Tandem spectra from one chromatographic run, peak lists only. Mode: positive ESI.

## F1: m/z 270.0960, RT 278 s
# dominant (above 60% of base peak)
270.0937
# minor (5-25%)
107.0790 110.1009 117.0601 119.0846 123.1122 135.0757 137.0930 157.0975 161.0476 161.1014 162.0542 171.0792 185.1391 191.1461 199.1104 203.1028 212.1119 215.1445 228.2317 233.1685 239.9646 240.9646 241.9625 245.1569 248.9109 251.1399 255.1735

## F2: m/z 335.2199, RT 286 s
# dominant (above 60% of base peak)
335.2192
# major (25-60%)
247.1674
# minor (5-25%)
248.1738 295.1653 333.1987
# trace (below 5%)
53.9573 85.9402 123.0447 163.0836 197.9746 229.1167 231.1367 247.1055 249.1758 255.1357 257.1170 257.9817 259.1316 275.1877 291.1021 292.0911 296.1806 299.0718 304.0317 309.9568 317.2000 318.2079 333.2322

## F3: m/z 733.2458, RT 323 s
# dominant (above 60% of base peak)
398.0885 400.0845
# minor (5-25%)
99.0762 140.1421 156.1382 164.0153 172.1144 178.0106 179.0105 236.0589 239.0745 276.9841 300.0134 301.0338 320.2380 321.0435 334.1447 335.1340 336.1421 358.1487 360.1634 399.0905 401.0847 584.7336 642.8005 657.7683 692.7711 693.8979

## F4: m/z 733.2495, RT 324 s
# dominant (above 60% of base peak)
398.0861
# major (25-60%)
334.1429 399.0914 400.0842
# minor (5-25%)
135.0816 140.1431 156.1376 157.1476 172.1137 177.0004 179.0159 215.0618 234.0331 236.0355 237.0386 254.0615 301.0417 302.0349 313.1294 335.1425 336.1402 337.1389 401.0870 496.0944 525.7578 588.7451 617.7275 658.5856

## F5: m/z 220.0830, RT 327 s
# dominant (above 60% of base peak)
172.1149
# major (25-60%)
116.0511
# minor (5-25%)
119.9242 122.0544 134.9357 155.0362 166.0863 173.1170 177.0319 184.2085 220.0809

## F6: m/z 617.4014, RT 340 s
# dominant (above 60% of base peak)
331.1834
# minor (5-25%)
86.0214 103.9843 158.9592 173.0504 181.0535 188.0810 203.0676 211.0697 214.0528 217.0804 246.1833 257.1141 311.1723 313.1788 325.1778 327.1203 328.2264 331.1103 331.1393 332.1892 333.1870 339.1886 345.1641 365.2008 371.1088 493.9240 518.2494

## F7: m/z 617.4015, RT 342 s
# dominant (above 60% of base peak)
331.1841
# major (25-60%)
332.1857
# minor (5-25%)
103.9846 188.0718 215.0995 257.1053 313.1759 314.1767 315.1788 329.1574 333.2005 349.1992 418.6774 493.0220
# trace (below 5%)
145.0225 205.0824 235.0873 248.1642 330.2019 340.1020 343.1886 347.2232 351.3150 406.1593 423.1816 500.2655 613.3517 615.3561

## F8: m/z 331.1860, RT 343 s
# dominant (above 60% of base peak)
289.1525
# minor (5-25%)
145.0188 217.0836 257.1105 289.1953 290.1591 307.1613 313.1736 331.1846
# trace (below 5%)
103.9814 104.9864 107.0502 119.0821 148.1188 151.0767 153.0599 159.0735 193.0679 199.0711 211.0696 214.0352 224.0175 288.1819 294.1356 295.1571 297.1815 308.1637 314.1709

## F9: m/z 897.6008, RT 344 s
# dominant (above 60% of base peak)
211.0632 229.0725 325.1651 343.1774 611.3845 612.3829
# major (25-60%)
247.0832 307.1579 331.1862 479.2699 615.3566
# minor (5-25%)
225.0749 233.0651 239.0973 249.1621 257.1064 295.1605 313.1702 326.1740 337.1972 344.1847 347.0376 371.1711 383.1733 451.2672 480.2612 576.3716 613.3912

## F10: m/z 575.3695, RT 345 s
# dominant (above 60% of base peak)
289.1525
# major (25-60%)
291.1913 309.2030
# minor (5-25%)
290.1555 292.1949 307.1630 310.2059 311.1752
# trace (below 5%)
149.0929 207.0977 233.0908 291.1572

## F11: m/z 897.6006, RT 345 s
# dominant (above 60% of base peak)
211.0623 611.3804
# major (25-60%)
229.0724 247.0844 307.1574 325.1665 331.1827 343.1758 479.2654 612.3822 617.3997
# minor (5-25%)
188.0774 212.0688 213.0752 215.0586 217.0799 308.1605 313.1704 326.1722 329.1584 341.1587 344.1783 383.1716 384.1817 480.2674 575.3553 593.3533 613.3823

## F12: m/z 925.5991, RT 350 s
# dominant (above 60% of base peak)
639.3774
# major (25-60%)
217.0793 229.0797 313.1727 331.1815 353.1654 640.3807 641.3923 922.0051
# minor (5-25%)
207.0979 228.0706 247.0758 289.1491 307.1486 314.1797 332.1816 344.1867 349.1693 355.1808 356.1826 357.1442 365.1616 608.7706 617.4030 634.3663 642.3937 923.0128 923.3100

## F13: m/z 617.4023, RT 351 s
# dominant (above 60% of base peak)
331.1858
# major (25-60%)
207.0985 229.0797 333.2017
# minor (5-25%)
206.1273 217.0785 230.0804 287.1612 309.2011 310.2050 313.1757 332.1883 334.2062
# trace (below 5%)
125.1325 163.0735 175.0120 200.0799 216.0524 228.9994 230.1575 233.0652 236.0345 247.0744 305.2026 314.1815 315.1902 328.1884 349.1585

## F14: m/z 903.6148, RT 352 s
# dominant (above 60% of base peak)
331.1849
# major (25-60%)
229.0817 313.1736 617.4014
# minor (5-25%)
217.0795 218.0799 314.1756 332.1897 618.4052 619.4030
# trace (below 5%)
132.9915 159.0371 211.0638 215.0545 227.0578 229.1169 230.0789 308.1638 309.2011 315.1920 325.1765 329.1662 333.1844 347.1776 479.2604 480.2678 612.3865 613.4020

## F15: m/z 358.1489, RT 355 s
# dominant (above 60% of base peak)
358.1466
# major (25-60%)
186.0325 260.0725 289.1492
# minor (5-25%)
46.9887 100.0833 120.0857 121.0583 122.0706 137.0570 141.0734 148.9511 150.0828 187.0357 209.1139 220.1441 233.7406 239.1024 244.0736 252.1056 277.2261 280.1468 293.9551 309.2531 327.1783 343.1779 356.1280 356.2483

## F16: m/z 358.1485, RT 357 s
# dominant (above 60% of base peak)
358.1477
# major (25-60%)
186.0312 289.1540
# minor (5-25%)
49.0062 122.0703 172.1145 188.0328 189.7912 196.1113 200.1654 203.0792 221.1612 243.0784 244.0809 247.0665 247.1653 260.0736 275.1059 281.1906 283.1800 290.9259 303.2344 311.1635 313.1824 319.2367 355.1385 356.1265 356.1948

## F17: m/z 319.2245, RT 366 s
# dominant (above 60% of base peak)
319.2216
# minor (5-25%)
103.0560 155.0601 172.1118 191.0166 242.2822 301.2114
# trace (below 5%)
127.0590 135.0782 145.9829 153.0553 156.1337 191.1288 193.1242 202.1356 230.0852 232.1775 243.2851 249.0995 268.1383 275.0958 276.2326 290.7898 296.1019 301.1097 302.2125 308.1723 317.2127

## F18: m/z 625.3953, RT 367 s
# dominant (above 60% of base peak)
625.3918
# minor (5-25%)
242.2857 255.1483 309.2009 317.2117 361.1968
# trace (below 5%)
125.1078 135.0051 192.1040 201.0474 231.0489 277.0037 277.1495 291.1529 304.0490 320.8935 321.1716 336.2564 341.2087 351.1731 359.1477 359.2106 373.2052 375.2151 401.2283 403.1642 543.1686 568.9010

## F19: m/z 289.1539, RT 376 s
# dominant (above 60% of base peak)
289.1516
# minor (5-25%)
133.0991 194.9530 230.1751 233.0878 243.1413 286.3112 287.2020 287.3093
# trace (below 5%)
93.0660 117.0663 139.1364 140.0536 155.1107 156.1458 174.1385 188.1135 200.9964 209.1134 231.1424 233.1531 239.0156 251.1042 261.0637 267.0536 271.1054 271.2086 287.2398

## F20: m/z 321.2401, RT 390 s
# dominant (above 60% of base peak)
321.2389
# minor (5-25%)
172.1113 207.0992 223.1680 303.2242 319.2241
# trace (below 5%)
117.0688 131.0817 137.0550 137.0955 145.1003 163.1472 164.9802 189.1609 191.0163 195.1452 199.1359 201.1238 206.1019 219.1322 236.1463 268.7939 283.2020 299.2166 301.2168 302.1306 304.2347 319.1509

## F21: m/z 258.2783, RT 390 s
# dominant (above 60% of base peak)
258.2780
# major (25-60%)
256.2975
# minor (5-25%)
119.0584 173.1291 239.2315 256.2622
# trace (below 5%)
107.0832 109.1008 141.0922 148.9899 149.0652 155.1050 164.9649 172.0387 177.7956 179.9572 181.1232 189.1640 194.1067 196.1418 197.9439 201.0053 211.1970 219.2147 237.9710 238.1092 239.1515 241.1131

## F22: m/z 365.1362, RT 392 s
# dominant (above 60% of base peak)
365.1322
# minor (5-25%)
107.0873 139.0733 157.1002 158.9567 163.1065 164.1019 174.0758 195.0923 197.1327 207.0609 211.1513 237.1611 239.1730 243.1023 277.2027 289.1551 290.1453 307.1293 315.2284 321.2290 325.4020 345.2145 346.2624 363.0475 363.2182
# trace (below 5%)
206.1139 286.3049

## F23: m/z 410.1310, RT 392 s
# dominant (above 60% of base peak)
410.1312
# major (25-60%)
330.2024 343.2226
# minor (5-25%)
107.0853 114.9805 121.0955 149.1333 164.0255 198.9955 201.9743 207.1353 221.1403 222.1077 228.0756 247.1431 248.1423 261.1124 265.0186 298.1708 311.1199 324.1788 331.2068 334.9170 344.2350 345.2248 352.2073 372.1796 408.2521

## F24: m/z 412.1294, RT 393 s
# dominant (above 60% of base peak)
412.1270
# major (25-60%)
330.2034 410.1301
# minor (5-25%)
171.0048 285.1110 289.1528 310.1771 311.1305 331.2092 343.2211 371.1589
# trace (below 5%)
105.0681 127.0725 158.0012 189.1226 217.9993 247.0681 269.1119 270.1237 293.1604 335.2113 344.2235 352.9212 364.0978 381.0326 395.2170 396.2327 410.2031

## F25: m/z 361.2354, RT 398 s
# dominant (above 60% of base peak)
361.2354
# minor (5-25%)
226.9528 262.1771 359.2211
# trace (below 5%)
131.0817 149.0968 153.1733 159.1274 170.1563 186.9174 190.0983 221.1522 227.0517 227.9622 230.1272 231.0926 233.1485 250.1791 267.2103 271.1338 276.1996 279.1592 311.1530 337.2122 340.2490 340.7154 345.1617 359.1651

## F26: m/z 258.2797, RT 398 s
# dominant (above 60% of base peak)
258.2787
# major (25-60%)
256.2987
# minor (5-25%)
95.0836 107.9687 109.1237 113.0937 173.1422 180.9811 189.1637 198.9281 208.1306 234.9470 239.2346 256.2663

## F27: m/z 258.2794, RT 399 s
# dominant (above 60% of base peak)
258.2781
# major (25-60%)
256.2975
# minor (5-25%)
113.0912 189.1663 208.1362 256.2584
# trace (below 5%)
95.0835 109.1006 111.1099 124.0177 131.0859 145.1184 159.1073 161.1322 162.9695 172.9326 179.0318 179.1809 192.9823 202.9910 204.2265 205.8196 206.0052 220.0317 221.0996 222.2397 231.0490 240.2430

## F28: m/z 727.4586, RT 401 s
# dominant (above 60% of base peak)
727.4557
# minor (5-25%)
151.0696 163.0457 188.0076 240.0976 257.1908 259.1448 262.9233 269.8688 285.1394 301.0306 317.2144 325.2192 346.9753 353.0973 408.2322 412.1951 413.1210 413.1615 413.1979 435.1728 455.3142 466.2948 474.8914 492.7576 552.7770 651.3221 725.3687

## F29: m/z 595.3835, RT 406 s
# dominant (above 60% of base peak)
595.3834
# minor (5-25%)
133.1039 135.1208 218.1580 277.2192 301.1452 315.1188 315.2213 316.1443 317.1041 319.1490 319.2344 321.2396 323.2119 327.1598 341.2004 364.2734 365.1096 371.1957 373.2670 381.2268 461.1338 491.4016 493.3890 495.2743 530.7576 577.5027 591.4282

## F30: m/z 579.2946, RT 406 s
# dominant (above 60% of base peak)
301.1394
# major (25-60%)
337.2338
# minor (5-25%)
226.0840 265.1546 279.1680 302.1424 302.1744 303.1401 304.1498 305.7417 314.8860 319.1525 329.0889 332.1580 338.2328 339.2381 351.0614 367.1701 367.6660 392.2766 394.1198 400.2085 420.2224 451.1864 451.7912 475.1295 576.4987 577.3770

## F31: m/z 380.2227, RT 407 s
# dominant (above 60% of base peak)
380.2187
# major (25-60%)
301.1404
# minor (5-25%)
99.0840 119.0886 133.0602 147.1346 165.1232 166.1248 177.1590 189.1224 195.1032 224.2499 229.1166 239.0930 241.1685 261.2311 278.2461 285.0918 302.1430 307.2502 308.2698 322.2604 347.2453 350.2411 357.0497 359.1325 364.2959 377.3926

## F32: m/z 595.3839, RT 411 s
# dominant (above 60% of base peak)
595.3805
# minor (5-25%)
95.0854 279.2296 479.3843
# trace (below 5%)
109.0944 126.1317 163.1419 187.1213 199.0963 201.1508 236.0708 259.2756 262.0939 280.1929 291.2343 297.2397 298.2403 319.2236 320.2234 320.2554 329.2149 330.2740 338.2343 348.1396 391.3453 509.2713 593.3362 593.4758

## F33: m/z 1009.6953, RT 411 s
# dominant (above 60% of base peak)
695.4446
# major (25-60%)
341.2057 359.2162 381.1937
# minor (5-25%)
223.1241 245.1150 257.1120 258.1102 342.2104 382.1986 383.2131 462.2274 561.3036 673.4502 696.4484 697.4438
# trace (below 5%)
131.0087 231.0427 254.1243 282.0952 315.1856 327.1129 360.2263 385.1931 386.1827 461.2209 698.4633 701.5236

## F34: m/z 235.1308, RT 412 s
# dominant (above 60% of base peak)
235.1301
# minor (5-25%)
99.0424 121.0996 121.9883 122.0555 123.0260 131.0906 141.0045 141.0541 152.9564 157.0575 159.0343 165.9426 167.0367 175.0274 181.0988 188.1163 211.0954 213.0752 217.1974 223.1037 225.1389 227.0843 233.1136 233.2321

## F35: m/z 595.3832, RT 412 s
# dominant (above 60% of base peak)
595.3787
# minor (5-25%)
140.1172 183.1348 279.1867 279.2299 280.2333 316.1367 319.2205 324.1388 337.2268 377.3267 509.2813 593.4776
# trace (below 5%)
125.1300 151.0773 159.1146 165.1308 170.1197 186.0798 231.0971 259.1113 298.2416 349.1466 433.2058 448.1342 461.3525 481.7462 535.3292

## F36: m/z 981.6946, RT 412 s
# dominant (above 60% of base peak)
239.0953 257.1063 335.1879 353.1994 359.2163 667.4446 668.4426
# major (25-60%)
245.1073 275.1146 341.2054 371.2088 439.2383 535.3314 631.4260 673.4561
# minor (5-25%)
225.0766 240.0983 251.0900 269.1036 273.1040 336.1945 354.2027 369.1949 372.2066 440.2402 463.2426 536.3359 669.4500

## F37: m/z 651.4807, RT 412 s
# dominant (above 60% of base peak)
337.2343
# major (25-60%)
235.1299
# minor (5-25%)
236.1322 338.2376
# trace (below 5%)
319.2231 339.2403

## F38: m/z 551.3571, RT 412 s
# dominant (above 60% of base peak)
551.3557
# minor (5-25%)
199.0947 235.1264
# trace (below 5%)
119.0864 139.0699 149.0966 165.9683 169.9977 170.9879 181.0479 211.0318 257.1187 258.2733 285.1084 287.1487 331.1389 337.2332 341.2036 351.2064 353.1946 387.3011 426.2082 451.2280 465.2421 467.2445 533.2957 546.3132 548.3900

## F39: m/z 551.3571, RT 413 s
# dominant (above 60% of base peak)
551.3542
# trace (below 5%)
119.0820 121.0493 133.0992 153.0253 157.9993 171.0530 172.0671 186.0880 188.0699 235.1257 243.1206 249.2185 277.1725 298.3044 319.2196 323.2007 333.1486 337.2320 348.2955 385.1341 395.2184 418.1843 433.4088 465.2405 465.3313 469.3070 479.2681

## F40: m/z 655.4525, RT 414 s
# dominant (above 60% of base peak)
337.2341 338.2373 341.2035
# major (25-60%)
235.1285
# minor (5-25%)
138.9792 177.1204 180.1198 236.1327 278.9847 319.2235 320.2228 321.2227 339.2391 340.1860 342.2082 343.2148 359.2221 359.2643 360.2821 361.2332 363.3086 369.2167 378.2900 652.4109
# trace (below 5%)
194.1285 223.7791 277.2089 511.3259

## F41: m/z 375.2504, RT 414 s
# dominant (above 60% of base peak)
375.2494
# major (25-60%)
373.1431
# minor (5-25%)
105.0692 106.0721 122.0609 123.0988 161.0083 166.0862 183.1342 215.1752 233.1470 233.2352 246.1175 248.1544 257.2348 258.9647 262.1841 262.2183 276.1891 279.2260 281.1999 301.1403 335.1861 353.1949 354.3691 361.8116 372.2903 373.2853

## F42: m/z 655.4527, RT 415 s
# dominant (above 60% of base peak)
337.2337 338.2365
# major (25-60%)
341.2043
# minor (5-25%)
177.1233 178.1244 235.1282 320.2277 339.2401 342.2073 343.2173 364.2837
# trace (below 5%)
150.1013 151.0718 166.0955 196.0998 208.0987 221.1094 222.1140 236.1329 245.0508 297.2467 319.2253 324.1749 338.3494 341.0862 359.2180 360.2863 378.2990

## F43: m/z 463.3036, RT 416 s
# dominant (above 60% of base peak)
463.3028
# minor (5-25%)
84.0265 115.8679 169.1012 186.0910 211.0598 274.2315 335.1950
# trace (below 5%)
98.0920 106.0866 111.0429 131.0794 155.0016 155.1008 178.1594 231.1580 337.1649 338.1631 353.1942 354.2198 365.3151 377.1766 378.2034 383.1490 411.3223 446.2671 447.3567 461.1723

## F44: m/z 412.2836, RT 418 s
# dominant (above 60% of base peak)
412.2824
# major (25-60%)
185.0815 269.1747 337.2337
# minor (5-25%)
186.0824 198.0883 217.0691 268.1673 270.1786 284.1641 286.1764 298.1761 301.1664 394.2696
# trace (below 5%)
177.1228 199.0905 212.1037 213.1090 226.1234 240.1339 254.1473 299.1799 302.1674 319.2221 324.1934 338.2352 395.2751 397.3114

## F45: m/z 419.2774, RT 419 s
# dominant (above 60% of base peak)
419.2772
# trace (below 5%)
111.0828 134.0656 167.0524 183.1379 195.0924 207.1035 220.1045 228.1508 234.1637 238.0816 263.2072 274.1426 279.0505 291.1260 293.1417 319.2166 320.2255 337.2340 338.2352 339.2389 341.2006 359.1927 359.2213 367.8113 403.3565 416.3229 417.2517

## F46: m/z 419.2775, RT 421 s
# dominant (above 60% of base peak)
419.2747
# minor (5-25%)
119.1040 133.1017 155.0661 156.0691 183.1352 199.1443 201.1041 207.0990 208.1061 229.0717 229.2103 238.1184 279.2379 285.1393 293.1352 307.2820 310.1842 318.1472 319.2218 338.2380 339.2335 340.2307 345.2458 348.1848 378.1718 398.3235 403.3725

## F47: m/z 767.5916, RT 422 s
# dominant (above 60% of base peak)
310.1761 412.2805
# major (25-60%)
378.2975 413.2849
# minor (5-25%)
217.0715 311.1821 379.2970 380.3067 395.2769 414.2827
# trace (below 5%)
151.0956 185.0807 192.1325 198.0882 226.1160 238.9944 250.1749 281.1729 298.1755 309.1688 312.1812 312.9565 313.1925 360.2826 375.2496 394.2688 402.2979 411.2477

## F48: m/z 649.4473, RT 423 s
# dominant (above 60% of base peak)
337.2339
# major (25-60%)
207.0969
# minor (5-25%)
208.1004 235.1324 319.2195 338.2367 649.4449
# trace (below 5%)
155.1086 173.0137 173.0949 177.1254 190.0268 195.0922 195.1423 209.1039 221.1373 223.0832 223.1189 229.0715 236.1367 263.1666 282.9117 335.1836 335.2720 337.0913 353.2003 364.2885 508.3025

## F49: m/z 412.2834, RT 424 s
# dominant (above 60% of base peak)
310.1752 412.2803
# major (25-60%)
337.2330
# minor (5-25%)
185.0821 190.1337 198.0826 207.1015 208.0978 240.1302 243.1011 274.0533 281.1733 300.3190 309.1690 311.1808 312.2103 353.2461 373.1386 394.2735
# trace (below 5%)
132.9523 144.8163 199.0936 199.1160 225.0494 276.2786 281.2014 310.2965 339.2653

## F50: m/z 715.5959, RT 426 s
# dominant (above 60% of base peak)
360.2852
# major (25-60%)
361.2884
# minor (5-25%)
276.1924 277.1927 362.2988 378.2968
# trace (below 5%)
103.9672 109.0987 145.0225 193.1261 232.1333 242.9834 315.1470 321.2395 322.3194 341.2028 360.3513 360.7791 362.4028 363.2995 371.2162 379.2967 408.2881 580.9323 604.7702 663.8874 667.3027 693.3418

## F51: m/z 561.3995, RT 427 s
# dominant (above 60% of base peak)
561.3969
# minor (5-25%)
162.0710 162.9413 263.1200 276.1863 279.2245 281.0435 311.1740 326.1205 339.2144 360.2767 366.2021 375.0303 389.8756 399.2853 449.1873 495.3674 503.1547 547.6221 558.3405 559.3834
# trace (below 5%)
297.2359

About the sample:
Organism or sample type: Cyanobacteria
MS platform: maXis
Preparation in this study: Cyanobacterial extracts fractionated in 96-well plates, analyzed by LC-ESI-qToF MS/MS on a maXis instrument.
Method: LC-ESI-qToF MS/MS, maXis
Data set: Cyanobacteria
